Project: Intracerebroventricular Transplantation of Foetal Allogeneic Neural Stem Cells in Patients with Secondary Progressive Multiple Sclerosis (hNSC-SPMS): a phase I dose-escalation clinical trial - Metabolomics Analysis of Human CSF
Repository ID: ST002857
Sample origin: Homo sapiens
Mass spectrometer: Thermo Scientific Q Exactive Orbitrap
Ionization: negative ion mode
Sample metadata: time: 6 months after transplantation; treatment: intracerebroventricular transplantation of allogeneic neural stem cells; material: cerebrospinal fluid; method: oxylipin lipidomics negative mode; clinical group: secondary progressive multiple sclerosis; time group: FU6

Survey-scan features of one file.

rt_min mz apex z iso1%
4.95 608.3185 8.0e4 1 33
4.95 530.3023 6.0e4 - -
4.95 271.0132 5.7e4 - -
4.95 302.0051 5.4e4 - -
4.95 347.0115 4.0e4 - -
4.95 491.0904 3.9e4 - -
4.95 567.1427 3.8e4 1 44
4.95 303.0026 3.4e4 - -
4.95 503.0668 3.4e4 - -
4.95 526.0909 2.7e4 - -
4.95 192.9281 2.6e4 - -
4.95 713.0540 2.6e4 1 43
4.95 171.0656 2.4e4 - -
4.95 417.2438 2.1e4 - -
4.95 577.0882 2.1e4 - -
4.95 132.9223 2.1e4 - -
4.95 407.1875 1.1e5 1 24
4.95 347.2441 9.4e4 1 31
4.95 635.0367 7.3e4 1 66
4.95 509.0088 7.2e4 1 38
4.95 223.3764 6.2e4 - -
4.95 377.0380 5.5e4 - -
4.95 584.0290 5.2e4 1 49
4.95 418.9590 3.7e4 - -
4.95 667.0475 3.3e4 - -
4.95 689.0933 3.2e4 1 44
4.95 216.1237 2.9e4 - -
4.95 584.3575 2.4e4 - -
4.95 337.2155 2.3e4 - -
4.95 229.9652 2.1e4 - -
4.96 583.0290 6.5e4 - -
4.96 341.2697 2.7e4 - -
4.96 655.0691 2.2e4 - -
4.96 496.0672 6.7e4 1 30
4.96 635.4260 4.9e4 - -
4.96 647.1087 3.9e4 1 45
4.96 127.0865 2.3e4 - -
4.97 269.2123 1.1e5 1 20
4.97 241.1193 2.1e4 - -
4.98 627.4958 3.0e4 1 42
4.98 585.4487 2.6e4 - -
4.99 381.2319 1.2e5 1 21
4.99 307.1952 9.3e4 1 19
5.00 597.0813 2.0e5 1 51
5.00 423.0742 1.7e5 1 33
5.00 643.0865 5.9e4 1 51
5.00 472.3283 4.0e4 1 35
5.00 156.8939 3.3e4 - -
5.00 309.0837 2.4e4 - -
5.00 397.1587 2.3e4 - -
5.01 416.9807 2.6e4 - -
5.01 253.0752 2.1e4 - -
5.01 112.9843 3.1e5 - -
5.01 499.0724 2.8e5 1 39
5.01 343.0528 2.7e5 1 23
5.01 441.0328 2.0e5 1 31
5.01 228.9659 1.7e5 - -
5.01 553.1275 1.2e5 1 35
5.01 271.0133 1.1e5 - -
5.01 302.0049 7.8e4 - -
5.01 377.0382 7.0e4 - -
5.01 347.0114 5.7e4 - -
5.01 303.0025 5.1e4 - -
5.01 727.4438 4.5e4 1 41
5.01 187.0969 4.4e4 - -
5.01 358.0138 4.2e4 - -
5.01 526.0914 2.7e4 - -
5.01 303.9888 2.5e4 - -
5.01 567.1430 2.5e4 - -
5.01 230.9629 2.2e4 - -
5.01 154.9952 2.1e4 - -
5.02 255.2330 1.8e5 1 18
5.02 544.3858 1.1e5 1 37
5.02 283.2644 9.9e4 1 23
5.02 593.4539 7.2e4 1 36
5.02 425.2583 6.5e4 1 26
5.02 337.2151 4.7e4 - -
5.02 469.2842 4.0e4 - -
5.02 323.2206 3.7e4 - -
5.02 551.1120 2.4e4 - -
5.02 351.2520 2.4e4 - -
5.02 229.9652 2.3e4 - -
5.02 389.0591 2.2e4 - -
5.02 449.3126 2.1e4 - -
5.03 299.2018 1.9e5 1 26
5.03 347.2440 1.2e5 1 20
5.03 227.2013 6.2e4 - -
5.03 367.1893 4.3e4 - -
5.03 634.3345 4.0e4 1 37
5.03 556.3177 3.0e4 - -
5.03 506.3249 3.0e4 - -
5.03 452.2784 2.9e4 - -
5.03 446.1612 2.5e4 - -
5.03 417.2111 2.4e4 - -
5.03 281.2488 2.2e4 - -
5.03 227.0040 1.3e5 - -
5.03 463.2342 6.0e4 1 35
5.03 451.0591 3.3e4 - -
5.03 227.1651 2.8e4 - -
5.03 432.0330 2.5e4 - -
